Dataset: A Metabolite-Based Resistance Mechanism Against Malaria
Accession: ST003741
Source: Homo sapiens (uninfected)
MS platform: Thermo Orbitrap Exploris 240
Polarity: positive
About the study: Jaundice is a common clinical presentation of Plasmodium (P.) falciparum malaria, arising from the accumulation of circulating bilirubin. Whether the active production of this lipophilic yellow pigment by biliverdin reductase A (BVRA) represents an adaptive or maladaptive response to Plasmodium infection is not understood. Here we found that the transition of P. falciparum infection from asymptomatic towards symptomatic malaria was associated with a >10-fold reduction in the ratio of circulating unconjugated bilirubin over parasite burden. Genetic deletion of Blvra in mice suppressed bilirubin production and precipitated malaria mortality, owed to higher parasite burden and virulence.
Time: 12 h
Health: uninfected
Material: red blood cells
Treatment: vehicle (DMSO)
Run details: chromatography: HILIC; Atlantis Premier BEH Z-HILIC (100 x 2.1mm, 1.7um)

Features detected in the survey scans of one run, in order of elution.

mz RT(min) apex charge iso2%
162.112 9.19 2.3e5 - -
185.959 9.19 1.6e5 - -
148.004 9.19 6.2e4 - -
146.165 9.21 4.5e5 - -
129.066 9.21 3.8e5 1 -
139.123 9.21 3.1e5 - -
72.081 9.21 2.9e5 - -
164.029 9.21 1.3e5 - -
157.133 9.21 9.7e4 - -
180.003 9.21 8.3e4 - -
102.055 9.22 9.2e4 - -
113.107 9.27 4.6e5 1 -
132.102 9.27 3.5e5 - -
494.811 9.33 7.6e4 - -
182.165 9.36 2.0e5 - -
116.107 9.36 1.0e5 - -
305.148 9.36 9.7e4 - -
145.170 9.36 6.1e4 - -
184.180 9.38 2.8e5 - -
226.951 9.38 1.0e5 - -
156.149 9.38 9.4e4 - -
64.016 9.41 2.8e5 - -
118.122 9.41 6.9e4 - -
242.925 9.42 7.1e4 - -
115.123 9.44 4.5e5 1 -
132.102 9.44 3.3e5 - -
102.127 9.44 2.2e5 - -
240.180 9.45 1.3e5 - -
103.123 9.48 7.5e4 - -
375.321 9.50 8.4e4 1 -
558.364 9.53 7.1e4 - -
159.149 9.53 5.8e4 - -
72.081 9.55 2.6e5 - -
247.108 9.55 1.8e5 - -
129.102 9.55 1.6e5 - -
284.206 9.55 1.5e5 - -
250.177 9.55 5.9e4 - -
299.043 9.56 5.2e5 - -
88.075 9.56 2.6e5 - -
368.219 9.56 1.3e5 - -
228.195 9.56 9.1e4 - -
352.245 9.56 7.0e4 - -
144.065 9.58 1.1e5 - -
543.150 9.58 1.0e5 - -
559.123 9.58 8.5e4 - -
526.430 9.58 7.1e4 - -
367.030 9.58 6.2e4 - -
309.227 9.58 5.8e4 - -
556.103 9.59 1.2e5 - -
298.154 9.59 1.2e5 - -
360.004 9.59 7.2e4 - -
317.007 9.59 7.0e4 - -
482.404 9.59 6.9e4 - -
114.066 9.61 5.9e5 - -
759.266 9.61 5.8e5 1 -
284.146 9.61 5.3e5 - -
166.053 9.61 5.2e5 - -
172.067 9.61 4.0e5 - -
537.141 9.61 3.5e5 - -
775.239 9.61 2.9e5 - -
302.114 9.61 2.7e5 - -
285.139 9.61 2.5e5 - -
629.226 9.61 2.4e5 2 -
214.118 9.61 1.4e5 - -
283.112 9.61 1.1e5 - -
146.081 9.61 6.5e4 - -
404.151 9.62 5.1e5 - -
748.275 9.62 4.7e5 2 -
241.113 9.62 3.5e5 - -
618.736 9.62 3.5e5 - -
501.191 9.62 2.6e5 - -
83.060 9.62 2.2e5 - -
296.023 9.62 1.5e5 - -
262.085 9.64 1.7e5 - -
264.106 9.64 1.4e5 - -
740.282 9.65 4.7e5 - -
865.821 9.65 2.6e5 - -
239.084 9.65 2.3e5 - -
872.307 9.65 1.8e5 - -
300.201 9.65 1.2e5 - -
875.310 9.65 1.2e5 - -
781.291 9.65 1.1e5 - -
285.162 9.65 1.0e5 - -
128.070 9.65 9.5e4 - -
477.186 9.67 5.7e5 - -
81.921 9.67 3.9e5 - -
760.359 9.67 2.7e5 - -
537.116 9.67 1.9e5 - -
429.200 9.67 1.9e5 - -
538.117 9.67 1.2e5 - -
297.020 9.67 9.0e4 - -
864.320 9.68 6.0e5 1 15
265.102 9.68 4.4e5 - -
853.328 9.68 4.3e5 2 -
746.271 9.68 4.3e5 2 -
312.195 9.68 4.1e5 - -
503.200 9.68 3.5e5 - -
768.213 9.68 3.5e5 1 -
410.165 9.68 2.6e5 - -
191.102 9.68 2.2e5 - -
152.037 9.68 2.1e5 - -
167.154 9.68 2.0e5 - -
242.098 9.68 2.0e5 - -
119.302 9.68 1.7e5 - -
99.090 9.68 1.2e5 - -
298.162 9.68 1.2e5 - -
522.261 9.68 1.2e5 - -
83.696 9.68 8.8e4 - -
845.342 9.70 5.6e5 2 -
734.277 9.70 4.8e5 2 -
79.478 9.70 3.6e5 - -
539.117 9.70 3.4e5 - -
856.332 9.70 2.9e5 2 -
753.758 9.70 2.6e5 1 -
872.807 9.70 1.8e5 1 -
336.052 9.70 1.2e5 - -
502.204 9.70 9.3e4 - -
137.045 9.70 8.4e4 - -
834.350 9.72 5.6e5 2 -
132.102 9.72 4.1e5 - -
99.091 9.72 2.9e5 - -
481.195 9.72 2.4e5 - -
543.112 9.72 1.6e5 - -
761.362 9.72 1.2e5 - -
70.065 9.72 8.5e4 - -
239.089 9.73 5.1e5 - -
286.159 9.73 4.4e5 - -
864.821 9.73 4.1e5 - -
239.125 9.73 3.7e5 - -
521.241 9.73 3.4e5 - -
295.025 9.73 2.1e5 - -
541.114 9.73 2.1e5 - -
857.333 9.73 1.7e5 - -
759.339 9.73 1.5e5 - -
60.027 9.73 1.1e5 - -
258.109 9.75 5.2e5 - -
756.259 9.75 3.5e5 - -
536.118 9.75 2.4e5 - -
186.981 9.75 2.2e5 - -
370.175 9.75 1.4e5 - -
278.060 9.75 1.0e5 - -
144.065 9.75 1.0e5 - -
104.070 9.75 6.1e4 - -
759.265 9.76 4.4e5 - -
184.985 9.76 4.0e5 - -
521.167 9.78 3.8e5 - -
88.075 9.78 2.6e5 - -
555.105 9.78 1.2e5 - -
230.078 9.78 8.9e4 - -
283.069 9.79 5.4e5 - -
118.086 9.79 4.1e5 - -
115.123 9.79 3.6e5 - -
299.043 9.79 3.6e5 - -
132.076 9.79 1.5e5 - -
298.154 9.79 1.4e5 - -
280.187 9.79 1.4e5 - -
406.131 9.79 1.2e5 - -
210.110 9.79 7.5e4 - -
616.175 9.79 7.0e4 - -
261.130 9.79 6.9e4 - -
351.057 9.79 6.2e4 - -
195.122 9.81 3.0e5 - -
217.104 9.82 8.5e4 - -
146.165 9.84 4.6e5 - -
184.180 9.84 2.3e5 - -
438.378 9.84 6.6e4 - -
198.116 9.84 6.0e4 - -
113.107 9.85 4.5e5 - -
154.134 9.85 2.3e5 - -
115.123 9.87 3.9e5 1 -
146.165 9.89 5.3e5 - -
118.086 9.89 5.0e5 - -
203.223 9.89 3.5e5 - -
76.039 9.89 3.4e5 - -
417.221 9.89 1.9e5 1 -
368.219 9.89 1.3e5 - -
257.172 9.89 1.2e5 - -
221.103 9.89 6.3e4 - -
237.077 9.89 6.1e4 - -
176.128 9.89 6.0e4 - -
194.117 9.90 4.5e5 - -
247.108 9.90 4.1e5 - -
129.102 9.90 2.2e5 - -
167.012 9.90 1.3e5 - -
264.085 9.90 7.1e4 - -
253.263 9.90 5.9e4 - -
154.134 9.92 3.7e5 - -
199.121 9.92 2.2e5 - -
139.123 9.93 3.2e5 - -
472.239 9.93 1.0e5 - -
395.239 9.93 8.6e4 - -
245.993 9.95 1.3e5 - -
262.128 9.95 5.8e4 - -
113.107 9.96 4.2e5 - -
162.112 9.96 1.7e5 - -
147.072 9.96 1.4e5 - -
527.141 9.96 1.1e5 - -
147.071 9.96 8.2e4 - -
233.078 9.96 6.5e4 - -
207.014 9.98 2.7e5 1 9
315.127 9.98 2.3e5 1 -
147.073 9.98 2.2e5 - -
198.118 9.98 1.6e5 - -
198.129 9.98 1.4e5 - -
499.143 9.98 8.2e4 - -
245.020 9.98 7.2e4 - -
95.060 9.98 7.1e4 - -
84.044 9.99 5.8e5 1 -
225.126 9.99 3.7e5 1 -
101.071 9.99 2.4e5 - -
359.091 9.99 2.1e5 1 -
337.109 9.99 1.7e5 - -
372.044 9.99 1.6e5 - -
371.047 9.99 1.6e5 - -
385.174 9.99 1.2e5 1 -
331.092 9.99 1.2e5 - -
350.062 9.99 1.1e5 - -
495.133 9.99 1.1e5 - -
349.065 9.99 1.1e5 - -
125.071 9.99 1.0e5 - -
682.158 9.99 9.7e4 1 -
167.021 9.99 9.3e4 - -
496.131 9.99 9.0e4 - -
505.160 9.99 8.6e4 - -
293.084 9.99 8.1e4 - -
213.136 9.99 7.6e4 - -
153.066 9.99 7.3e4 - -
409.255 9.99 6.5e4 - -
518.113 9.99 5.8e4 - -
685.166 9.99 5.7e4 1 -
252.144 10.01 1.8e5 - -
492.125 10.01 1.7e5 1 -
152.031 10.01 1.7e5 - -
151.047 10.01 1.7e5 - -
477.161 10.01 1.4e5 1 -
346.056 10.01 1.3e5 - -
514.107 10.01 1.3e5 1 -
380.190 10.01 7.5e4 - -
373.042 10.01 7.0e4 - -
109.076 10.01 6.2e4 - -
521.124 10.01 5.8e4 - -
114.066 10.02 5.3e5 - -
270.192 10.02 9.9e4 - -
256.175 10.04 1.5e5 - -
130.159 10.05 3.1e5 - -
375.065 10.05 1.1e5 - -
417.221 10.07 9.8e4 - -
431.237 10.07 6.0e4 - -
113.107 10.10 4.7e5 - -
494.811 10.10 6.8e4 - -
75.093 10.10 6.2e4 - -
114.066 10.12 4.5e5 - -
210.196 10.12 1.0e5 - -
97.076 10.12 9.0e4 - -
88.075 10.13 2.3e5 - -
115.123 10.15 4.2e5 - -
117.138 10.15 8.6e4 - -
144.138 10.15 7.2e4 - -
118.122 10.15 5.9e4 - -
182.165 10.18 2.1e5 - -
191.139 10.18 1.7e5 1 -
192.998 10.19 1.6e5 - -
116.107 10.19 1.1e5 - -
118.086 10.21 4.8e5 - -
177.024 10.21 3.8e5 1 -
303.061 10.21 6.8e4 - -
343.015 10.21 5.9e4 - -
146.165 10.22 5.8e5 - -
87.055 10.22 2.0e5 - -
331.059 10.22 1.0e5 - -
252.144 10.22 7.5e4 - -
198.117 10.22 7.2e4 - -
88.039 10.22 6.2e4 - -
155.042 10.22 5.9e4 - -
171.016 10.22 5.9e4 - -
114.066 10.24 4.6e5 - -
284.106 10.24 1.5e5 - -
318.025 10.24 6.2e4 - -
434.127 10.24 5.7e4 - -
263.082 10.26 5.8e5 1 -
247.108 10.26 2.0e5 - -
104.107 10.26 7.0e4 - -
60.044 10.27 1.4e5 - -
110.057 10.27 1.4e5 - -
198.127 10.29 8.4e4 - -
150.013 10.29 5.7e4 - -
115.123 10.30 4.3e5 - -
184.180 10.30 2.6e5 - -
114.091 10.30 1.5e5 - -
157.133 10.33 9.8e4 - -
173.078 10.33 6.2e4 - -
114.066 10.43 4.1e5 - -
143.154 10.43 1.0e5 - -
195.154 10.44 1.4e5 - -
189.134 10.46 6.9e4 - -
184.985 10.56 3.2e5 - -
114.066 10.62 4.1e5 - -
323.144 10.62 3.0e5 1 -
255.101 10.62 2.1e5 1 -
230.113 10.64 5.0e5 1 -
344.091 10.64 7.7e4 - -
113.107 10.66 4.3e5 - -
74.098 10.69 9.1e4 - -
494.811 10.70 9.1e4 - -
195.079 10.72 3.3e5 1 6
274.092 10.75 4.8e5 1 -
314.084 10.75 1.2e5 1 -
292.102 10.75 9.4e4 - -
375.223 10.76 2.9e5 1 -
494.811 10.81 8.7e4 - -
220.066 10.83 7.6e4 - -
159.076 10.84 3.1e5 1 -
198.085 10.84 2.6e5 - -
348.070 10.86 5.8e5 1 -
370.052 10.86 7.4e4 - -
194.117 10.90 4.5e5 - -
112.087 10.92 3.4e5 - -
203.150 10.92 1.9e5 - -
214.058 10.92 7.7e4 - -
890.587 10.93 5.8e4 - -
841.444 10.95 6.3e4 - -
154.134 10.96 1.1e5 - -
192.024 10.98 2.9e5 1 -
263.082 10.98 2.6e5 1 -
102.055 10.98 1.8e5 - -
333.060 10.98 1.3e5 - -
312.116 10.98 1.2e5 - -
207.998 10.98 9.4e4 - -
351.033 10.98 8.2e4 - -
147.076 10.98 7.7e4 - -
227.034 10.98 7.5e4 - -
797.000 10.98 7.2e4 - -
361.059 10.98 6.6e4 - -
252.144 10.98 6.3e4 - -
328.090 10.98 6.3e4 - -
352.030 10.98 5.9e4 - -
311.973 10.98 5.9e4 - -
118.086 11.00 4.9e5 - -
84.044 11.00 2.7e5 - -
374.301 11.00 1.5e5 - -
351.158 11.00 1.0e5 - -
132.076 11.00 1.0e5 - -
142.938 11.00 6.2e4 - -
114.066 11.01 3.9e5 - -
194.117 11.06 4.3e5 - -
198.052 11.09 5.9e4 - -
216.063 11.10 5.4e5 1 -
238.045 11.10 9.9e4 - -
494.811 11.10 6.7e4 - -
890.705 11.15 7.4e4 - -
100.112 11.26 1.6e5 1 -
369.075 11.26 6.0e4 - -
194.117 11.31 3.9e5 - -
118.086 11.32 4.2e5 - -
346.046 11.32 1.4e5 - -
797.053 11.32 7.0e4 - -
330.072 11.34 5.8e5 1 4
287.244 11.34 5.6e5 1 -
146.165 11.34 4.7e5 - -
352.054 11.34 1.5e5 1 -
368.028 11.34 6.5e4 - -
409.153 11.34 6.4e4 - -
890.764 11.35 6.2e4 - -
284.206 11.37 1.2e5 - -
891.000 11.43 5.9e4 - -
194.117 11.45 3.7e5 - -
309.129 11.48 1.3e5 1 -
252.107 11.49 9.8e4 - -
156.149 11.49 9.2e4 - -
841.555 11.51 7.8e4 - -
890.941 11.51 6.7e4 - -
457.168 11.54 2.0e5 1 9
233.654 11.54 6.4e4 - -
494.811 11.55 1.1e5 - -
393.338 11.55 6.1e4 - -
179.630 11.59 1.4e5 - -
474.103 11.59 1.3e5 - -
890.941 11.63 1.6e5 - -
240.180 11.69 1.4e5 1 -
841.388 11.69 1.2e5 - -
411.296 11.71 1.1e5 1 -
797.105 11.71 1.0e5 - -
841.110 11.71 9.1e4 - -
137.045 11.71 8.6e4 - -
797.264 11.71 6.7e4 - -
797.316 11.71 6.2e4 - -
357.228 11.71 6.1e4 - -
206.650 11.72 9.0e4 - -
370.246 11.72 7.7e4 - -
215.148 11.72 7.5e4 - -
287.080 11.72 7.3e4 - -
891.058 11.72 7.0e4 - -
115.123 11.74 3.3e5 - -
194.117 11.75 3.8e5 - -
757.351 11.75 9.2e4 - -
890.587 11.75 8.7e4 - -
843.611 11.75 6.8e4 - -
223.634 11.75 6.1e4 - -
482.404 11.75 5.9e4 - -
114.066 11.77 3.6e5 - -
